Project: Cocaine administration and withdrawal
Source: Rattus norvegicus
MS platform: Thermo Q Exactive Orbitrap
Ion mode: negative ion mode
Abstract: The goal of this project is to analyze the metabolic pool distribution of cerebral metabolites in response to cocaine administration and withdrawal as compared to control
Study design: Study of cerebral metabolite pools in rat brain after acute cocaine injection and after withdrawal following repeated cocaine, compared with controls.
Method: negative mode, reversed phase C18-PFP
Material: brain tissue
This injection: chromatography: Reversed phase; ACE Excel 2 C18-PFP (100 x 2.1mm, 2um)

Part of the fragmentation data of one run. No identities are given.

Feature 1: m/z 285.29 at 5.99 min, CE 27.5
83.00 : 3.7
109.11 : 4.0
123.02 : 5.5
134.99 : 3.4
137.06 : 3.3
149.15 : 4.1
159.04 : 9.7
160.95 : 8.1
163.20 : 2.6
174.01 : 81.3
175.08 : 8.0
181.22 : 2.1
186.06 : 1.9
187.12 : 1.8
189.07 : 13.0
199.10 : 1.9
201.10 : 21.1
202.20 : 1.7
205.16 : 2.3
239.22 : 3.1
243.06 : 1.8
255.21 : 4.4
257.26 : 3.8
265.21 : 11.6
266.24 : 2.9
267.24 : 100.0
268.17 : 23.5
283.26 : 2.0

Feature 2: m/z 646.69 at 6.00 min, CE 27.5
237.29 : 6.8
261.39 : 1.8
263.18 : 18.1
264.31 : 2.3
268.29 : 1.9
298.24 : 1.6
347.34 : 12.6
348.44 : 2.5
363.53 : 2.2
364.46 : 35.6
365.44 : 60.4
366.45 : 12.3
367.41 : 2.7
390.44 : 100.0
391.43 : 25.5
392.56 : 4.5
406.40 : 18.2
407.50 : 4.2
408.47 : 1.4
598.69 : 13.4
599.62 : 6.4
614.57 : 34.0
615.65 : 13.9
616.69 : 81.2
617.71 : 30.1
627.66 : 46.8
628.66 : 28.0
629.74 : 8.6

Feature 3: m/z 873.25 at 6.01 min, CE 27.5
726.67 : 26.5
741.71 : 100.0
752.68 : 2.9
781.44 : 2.4
782.46 : 1.5
800.58 : 1.4
811.71 : 2.0

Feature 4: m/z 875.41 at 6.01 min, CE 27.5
712.52 : 1.7
726.64 : 100.0
727.58 : 44.8
741.66 : 39.9
742.67 : 24.5
743.73 : 7.7
752.61 : 13.0
753.65 : 6.5
754.64 : 1.4
797.55 : 2.3
798.53 : 1.1
811.73 : 3.1
812.75 : 3.3

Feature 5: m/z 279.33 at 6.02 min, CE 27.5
205.18 : 1.1
235.30 : 2.0
243.21 : 2.9
259.31 : 4.9
261.27 : 100.0
262.21 : 20.7
279.20 : 2.1

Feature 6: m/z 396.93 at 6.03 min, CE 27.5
237.18 : 3.4
279.39 : 15.4
287.12 : 5.3
293.27 : 2.8
295.30 : 3.9
311.34 : 3.7
323.29 : 6.4
335.30 : 3.8
339.36 : 5.8
340.51 : 9.9
342.57 : 4.1
351.17 : 5.6
352.27 : 6.6
353.13 : 13.3
354.13 : 6.4
355.46 : 7.2
364.30 : 5.6
366.25 : 7.2
367.36 : 6.8
368.94 : 60.3
370.06 : 17.3
376.58 : 3.8
377.48 : 18.6
378.36 : 10.5
379.29 : 13.3
381.25 : 8.8
382.42 : 5.2
395.37 : 100.0

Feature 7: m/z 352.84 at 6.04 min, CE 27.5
110.82 : 6.5
225.14 : 4.7
235.14 : 9.4
237.14 : 6.1
251.28 : 4.2
264.70 : 4.5
279.06 : 17.3
280.15 : 12.5
281.19 : 10.2
282.38 : 4.4
289.00 : 5.3
295.13 : 10.7
308.11 : 4.6
309.27 : 15.6
310.28 : 13.8
311.27 : 12.6
320.35 : 9.6
321.21 : 17.7
323.41 : 42.8
324.36 : 32.9
325.47 : 17.5
334.30 : 15.9
335.50 : 24.9
336.24 : 100.0
337.34 : 73.3
338.30 : 25.5
347.33 : 17.1
351.33 : 25.7

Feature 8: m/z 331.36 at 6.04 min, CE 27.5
313.40 : 100.0
314.30 : 14.2
331.32 : 3.1

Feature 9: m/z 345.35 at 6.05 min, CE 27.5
313.30 : 100.0
314.27 : 17.6
331.28 : 4.5
332.34 : 1.0

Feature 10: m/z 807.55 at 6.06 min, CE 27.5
241.02 : 21.4
242.00 : 1.4
253.17 : 13.6
255.20 : 46.6
256.29 : 6.7
259.08 : 1.9
297.09 : 12.8
298.11 : 1.4
315.05 : 1.2
389.21 : 7.2
391.26 : 59.6
392.33 : 8.4
409.38 : 2.7
525.12 : 1.3
551.36 : 22.4
553.19 : 100.0
554.27 : 22.4
569.36 : 2.0
571.34 : 19.5
572.37 : 2.6
759.90 : 1.1
760.84 : 2.0
783.39 : 1.1

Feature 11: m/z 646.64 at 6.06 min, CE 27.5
237.28 : 7.5
261.21 : 1.9
263.32 : 22.8
298.19 : 2.0
347.43 : 12.8
348.39 : 3.6
363.42 : 3.3
364.40 : 33.3
365.42 : 59.0
366.53 : 11.5
367.41 : 4.5
388.37 : 1.8
390.39 : 100.0
391.47 : 26.9
392.54 : 6.1
393.50 : 2.4
406.47 : 17.9
407.45 : 4.8
408.35 : 2.5
598.70 : 16.1
599.75 : 5.6
614.63 : 33.5
615.66 : 14.1
616.69 : 90.1
617.67 : 32.7
627.65 : 60.6
628.60 : 30.0
629.67 : 11.2

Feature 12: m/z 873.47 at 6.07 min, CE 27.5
712.46 : 1.1
726.71 : 100.0
741.61 : 51.0
742.91 : 1.0
752.63 : 12.3
753.71 : 2.1
796.71 : 2.1
811.75 : 6.3

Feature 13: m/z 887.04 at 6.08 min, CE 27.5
259.09 : 2.4
283.32 : 54.3
284.37 : 9.4
297.07 : 14.2
303.22 : 20.5
304.24 : 3.6
419.31 : 65.5
420.25 : 17.6
437.43 : 3.5
438.62 : 3.4
439.33 : 4.9
581.32 : 100.0
582.38 : 21.6
583.46 : 6.2
599.32 : 21.4
600.32 : 8.1
601.32 : 23.6
602.32 : 4.5
738.76 : 2.2
764.58 : 3.8
765.58 : 5.1
823.55 : 8.7
824.73 : 5.6
825.78 : 2.2
826.49 : 5.1
827.48 : 2.0
828.65 : 3.0
867.97 : 2.0

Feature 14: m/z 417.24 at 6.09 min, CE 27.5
325.24 : 42.1
343.26 : 100.0

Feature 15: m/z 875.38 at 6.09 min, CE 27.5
712.51 : 5.5
713.62 : 1.9
726.71 : 100.0
727.76 : 47.7
739.49 : 1.0
741.65 : 28.9
742.68 : 18.5
743.78 : 6.9
752.66 : 13.3
753.61 : 7.9
797.61 : 2.0
798.74 : 1.2
811.72 : 3.7
812.68 : 3.0

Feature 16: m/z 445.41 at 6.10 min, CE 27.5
190.93 : 8.7
192.11 : 1.7
295.23 : 4.3
296.41 : 1.1
313.25 : 100.0
314.38 : 20.3
331.28 : 3.7
415.36 : 32.1
416.37 : 10.0
427.35 : 13.0
428.47 : 4.3

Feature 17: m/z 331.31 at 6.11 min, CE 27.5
313.25 : 100.0
314.33 : 21.1
331.23 : 5.0

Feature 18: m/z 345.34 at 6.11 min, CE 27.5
313.37 : 100.0
314.32 : 15.3
331.32 : 4.0

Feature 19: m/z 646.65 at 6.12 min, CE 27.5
237.28 : 6.7
263.10 : 18.7
264.38 : 2.6
298.28 : 1.7
347.42 : 11.3
348.41 : 4.4
349.46 : 2.0
363.25 : 2.3
364.52 : 32.9
365.45 : 53.4
366.38 : 12.5
367.48 : 2.6
388.47 : 2.2
390.48 : 100.0
391.48 : 24.3
392.49 : 4.5
406.34 : 17.3
407.50 : 4.8
408.38 : 1.9
598.63 : 16.0
599.63 : 4.4
614.71 : 31.9
615.82 : 14.8
616.64 : 79.1
617.74 : 29.5
627.55 : 56.0
628.57 : 34.4
629.69 : 10.6

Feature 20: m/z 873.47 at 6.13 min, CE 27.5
712.61 : 3.0
726.58 : 100.0
741.61 : 32.9
742.55 : 2.0
752.54 : 12.8
753.57 : 1.7
796.54 : 1.9
797.74 : 1.2
811.77 : 5.4

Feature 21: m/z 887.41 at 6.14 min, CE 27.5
283.27 : 39.3
284.35 : 6.3
297.16 : 8.1
303.34 : 18.2
419.24 : 55.7
420.35 : 13.5
421.42 : 2.9
437.35 : 3.4
439.13 : 5.6
579.49 : 3.0
581.37 : 100.0
582.42 : 21.0
583.43 : 4.9
599.35 : 19.0
600.31 : 7.7
601.25 : 14.5
602.42 : 5.2
726.63 : 5.4
738.59 : 3.5
739.53 : 3.2
740.51 : 6.4
764.50 : 3.2
765.53 : 14.7
766.53 : 3.9
823.57 : 5.0
824.64 : 10.7
825.61 : 5.4
827.75 : 2.6

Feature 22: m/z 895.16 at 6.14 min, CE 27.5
502.64 : 19.0
561.54 : 30.5
568.92 : 14.9
630.47 : 17.8
709.65 : 21.2
730.14 : 21.4
731.49 : 25.6
747.50 : 30.7
751.71 : 100.0
758.23 : 41.3
761.71 : 39.3
797.43 : 27.5
805.70 : 21.7
814.18 : 34.3
817.41 : 22.2
818.68 : 15.6
831.16 : 87.8
832.27 : 35.8
833.46 : 27.6
834.53 : 64.9
837.35 : 18.8
843.85 : 33.6
850.72 : 20.7
864.81 : 20.1
865.78 : 30.4
873.76 : 41.3
876.61 : 32.4
887.90 : 32.6

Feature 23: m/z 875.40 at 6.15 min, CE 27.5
712.48 : 2.1
713.56 : 1.6
726.58 : 100.0
727.59 : 43.8
741.16 : 1.9
741.76 : 24.4
742.74 : 15.1
743.76 : 7.7
752.69 : 10.5
753.66 : 6.8
754.44 : 1.4
796.63 : 1.6
797.61 : 1.6
811.64 : 4.1
812.67 : 2.4

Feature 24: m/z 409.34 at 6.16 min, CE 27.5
335.24 : 100.0
336.26 : 24.0
349.28 : 2.7
350.32 : 1.5
352.26 : 5.7
353.27 : 3.4
365.09 : 2.8
391.21 : 29.9
392.30 : 7.6
394.35 : 2.1

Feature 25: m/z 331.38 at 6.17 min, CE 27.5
313.36 : 100.0
314.33 : 23.3
331.37 : 5.0

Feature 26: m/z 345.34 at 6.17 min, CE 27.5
313.28 : 100.0
314.30 : 22.3
327.27 : 1.1
331.30 : 5.3
332.28 : 1.5

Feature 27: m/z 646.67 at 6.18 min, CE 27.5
237.23 : 7.6
261.38 : 1.6
263.24 : 22.3
264.40 : 2.7
335.31 : 1.6
347.32 : 14.9
348.48 : 2.4
364.40 : 37.2
365.34 : 60.9
366.38 : 15.3
367.51 : 3.7
388.51 : 3.0
390.36 : 100.0
391.36 : 26.9
392.51 : 9.5
393.54 : 2.4
406.51 : 24.2
407.46 : 5.3
408.44 : 3.0
598.71 : 14.1
599.68 : 6.2
614.65 : 33.8
615.66 : 16.8
616.70 : 85.2
617.68 : 34.1
627.62 : 59.3
628.63 : 35.1
629.58 : 14.1

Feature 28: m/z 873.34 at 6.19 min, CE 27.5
712.38 : 1.0
726.61 : 100.0
741.72 : 55.8
752.67 : 11.8
753.67 : 2.3
796.50 : 1.4
797.66 : 1.9
811.72 : 5.9

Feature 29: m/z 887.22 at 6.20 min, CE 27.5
283.37 : 50.3
284.35 : 7.1
297.12 : 10.2
303.50 : 24.6
419.28 : 47.8
420.28 : 10.8
578.70 : 12.5
579.63 : 10.8
581.27 : 100.0
582.27 : 28.9
583.36 : 7.0
584.44 : 8.2
599.41 : 23.2
600.46 : 15.3
601.39 : 25.7
604.02 : 20.5
738.47 : 43.8
739.49 : 15.4
755.56 : 9.6
764.61 : 13.7
765.64 : 50.5
766.48 : 10.1
809.18 : 9.3
814.63 : 12.5
823.58 : 34.2
824.54 : 33.5
825.78 : 17.6
826.72 : 30.8

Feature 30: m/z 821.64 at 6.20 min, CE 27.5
659.57 : 100.0
660.58 : 30.3
701.54 : 4.3
702.65 : 1.7
731.57 : 6.6
732.57 : 1.1

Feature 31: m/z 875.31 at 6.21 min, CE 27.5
712.63 : 1.6
726.64 : 100.0
727.63 : 47.0
741.73 : 23.8
742.71 : 11.8
743.63 : 5.0
752.65 : 12.0
753.59 : 6.7
796.40 : 1.1
797.64 : 2.3
798.81 : 1.1
811.69 : 4.3
812.80 : 2.3

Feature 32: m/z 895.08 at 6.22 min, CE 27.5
326.83 : 13.5
548.24 : 17.8
568.43 : 28.1
601.44 : 12.5
612.13 : 13.0
654.34 : 21.9
731.69 : 36.4
746.65 : 17.2
753.49 : 13.8
759.69 : 14.9
761.82 : 25.5
808.65 : 30.4
817.15 : 14.3
818.82 : 26.6
831.19 : 21.0
832.42 : 100.0
833.54 : 42.2
834.85 : 29.8
838.37 : 13.5
841.73 : 17.9
848.63 : 21.5
850.56 : 20.1
865.49 : 69.7
874.21 : 24.5
875.81 : 35.4
876.74 : 14.4
879.67 : 17.8
880.46 : 28.4

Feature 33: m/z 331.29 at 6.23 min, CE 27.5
313.29 : 100.0
314.28 : 22.2
331.30 : 5.2

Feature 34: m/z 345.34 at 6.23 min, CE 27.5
313.37 : 100.0
314.33 : 14.5
331.35 : 3.1

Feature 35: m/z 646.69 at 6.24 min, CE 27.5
237.21 : 5.5
263.21 : 19.6
264.35 : 3.7
298.33 : 2.7
347.38 : 14.1
348.39 : 2.5
363.32 : 2.7
364.43 : 32.3
365.36 : 59.8
366.35 : 10.5
367.51 : 4.5
388.35 : 2.1
390.36 : 100.0
391.37 : 24.2
392.53 : 7.5
393.48 : 1.8
406.42 : 22.8
407.49 : 3.6
408.33 : 3.1
598.68 : 13.4
599.79 : 6.1
614.65 : 25.7
615.63 : 17.3
616.67 : 74.2
617.73 : 31.8
627.56 : 55.4
628.63 : 34.6
629.62 : 12.7

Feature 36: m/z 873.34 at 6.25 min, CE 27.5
712.57 : 1.3
726.70 : 100.0
741.64 : 54.2
752.64 : 14.3
753.55 : 1.4
797.63 : 2.9
799.89 : 1.0
809.28 : 1.4
811.65 : 5.8

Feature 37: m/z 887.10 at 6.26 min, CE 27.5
283.37 : 18.0
409.63 : 8.6
419.05 : 7.6
543.39 : 8.4
579.42 : 13.8
580.62 : 6.2
581.50 : 21.9
583.38 : 10.3
603.25 : 10.3
738.72 : 30.4
739.62 : 41.3
753.01 : 6.1
764.39 : 12.3
765.70 : 33.3
766.41 : 16.9
808.55 : 7.4
819.44 : 7.8
823.59 : 35.6
824.45 : 25.7
825.77 : 32.9
826.77 : 26.8
828.73 : 8.6
831.75 : 15.1
843.12 : 7.0
854.41 : 100.0
855.25 : 9.9
870.62 : 9.0
886.94 : 6.8

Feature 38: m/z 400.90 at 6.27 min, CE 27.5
188.99 : 1.0
294.87 : 94.7
295.91 : 2.9
400.87 : 100.0

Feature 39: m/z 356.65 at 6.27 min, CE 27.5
111.89 : 1.0
189.02 : 2.4
204.33 : 1.1
226.14 : 2.6
273.32 : 1.8
294.97 : 100.0
298.21 : 1.2
300.92 : 1.3
309.75 : 3.8
310.98 : 11.9
311.87 : 13.5
312.73 : 88.7
313.71 : 1.8
315.88 : 1.1
317.08 : 1.2
327.20 : 1.9
333.50 : 3.5
334.61 : 10.7
336.99 : 3.3
339.10 : 1.4
340.91 : 4.7
342.10 : 2.1

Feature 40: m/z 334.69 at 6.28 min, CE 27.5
294.87 : 100.0
295.94 : 3.5
315.20 : 9.7
316.26 : 1.4

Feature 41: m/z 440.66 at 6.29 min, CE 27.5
335.05 : 12.6
377.42 : 1.8
378.55 : 16.5
397.35 : 2.1
400.83 : 100.0
401.72 : 2.1

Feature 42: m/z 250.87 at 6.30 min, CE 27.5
99.19 : 1.3
136.93 : 2.0
178.07 : 1.5
179.10 : 10.7
188.89 : 37.3
204.60 : 2.7
206.07 : 18.3
206.72 : 100.0
220.18 : 1.9
222.92 : 3.9
233.03 : 1.3
233.85 : 2.0
235.19 : 4.6
236.24 : 2.2

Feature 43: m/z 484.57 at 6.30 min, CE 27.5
330.83 : 1.4
378.92 : 2.8
379.89 : 2.5
387.19 : 1.1
396.31 : 1.3
401.03 : 9.1
417.03 : 1.6
422.71 : 1.7
428.94 : 1.6
440.87 : 100.0
441.94 : 3.1
458.90 : 2.1
462.06 : 2.5
466.15 : 2.8

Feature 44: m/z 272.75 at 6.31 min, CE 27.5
228.86 : 100.0

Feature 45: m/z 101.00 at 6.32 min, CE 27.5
56.93 : 16.0
100.96 : 100.0

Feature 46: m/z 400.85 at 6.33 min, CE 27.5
294.89 : 93.5
295.92 : 5.9
356.00 : 1.0
356.93 : 1.5
377.99 : 6.0
383.03 : 1.9
387.05 : 3.8
400.88 : 100.0

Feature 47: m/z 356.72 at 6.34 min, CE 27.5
205.05 : 2.6
274.79 : 2.2
289.04 : 1.6
293.76 : 4.3
295.00 : 100.0
296.99 : 1.3
308.17 : 2.0
309.37 : 4.1
310.73 : 12.7
311.44 : 11.7
312.46 : 81.2
313.12 : 32.5
314.20 : 1.6
324.68 : 3.1
326.03 : 5.4
333.68 : 11.5
334.95 : 5.2
338.02 : 2.2
339.04 : 2.8
340.05 : 3.9
341.19 : 2.6
343.92 : 13.6
346.93 : 3.3
347.94 : 5.5
349.10 : 7.5

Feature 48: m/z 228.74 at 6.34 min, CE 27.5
138.00 : 1.2
141.12 : 2.1
157.17 : 1.4
167.01 : 5.2
180.82 : 1.3
182.96 : 2.5
184.21 : 5.8
184.82 : 28.5
186.11 : 1.2
188.92 : 100.0
189.88 : 1.3
197.12 : 1.3
199.06 : 1.3
210.07 : 1.7
210.97 : 3.3

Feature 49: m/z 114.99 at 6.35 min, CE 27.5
71.00 : 5.1
97.06 : 1.9
114.95 : 100.0

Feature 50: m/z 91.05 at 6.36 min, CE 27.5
59.03 : 4.1
71.03 : 5.5
74.95 : 0.6
88.98 : 2.3
90.96 : 100.0

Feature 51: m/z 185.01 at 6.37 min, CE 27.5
68.85 : 3.0
81.06 : 9.1
89.10 : 18.8
92.04 : 7.3
94.14 : 4.5
97.08 : 9.5
101.24 : 4.3
108.86 : 2.8
111.22 : 10.2
113.07 : 14.9
114.47 : 5.3
115.07 : 55.2
121.00 : 5.8
123.02 : 17.3
125.89 : 2.8
127.07 : 6.9
140.00 : 24.7
141.02 : 100.0
143.16 : 3.2
145.00 : 4.9
153.00 : 2.6
153.96 : 4.4
154.98 : 3.5
156.94 : 5.9
165.79 : 3.9
167.05 : 97.8
169.87 : 5.4
185.17 : 60.3
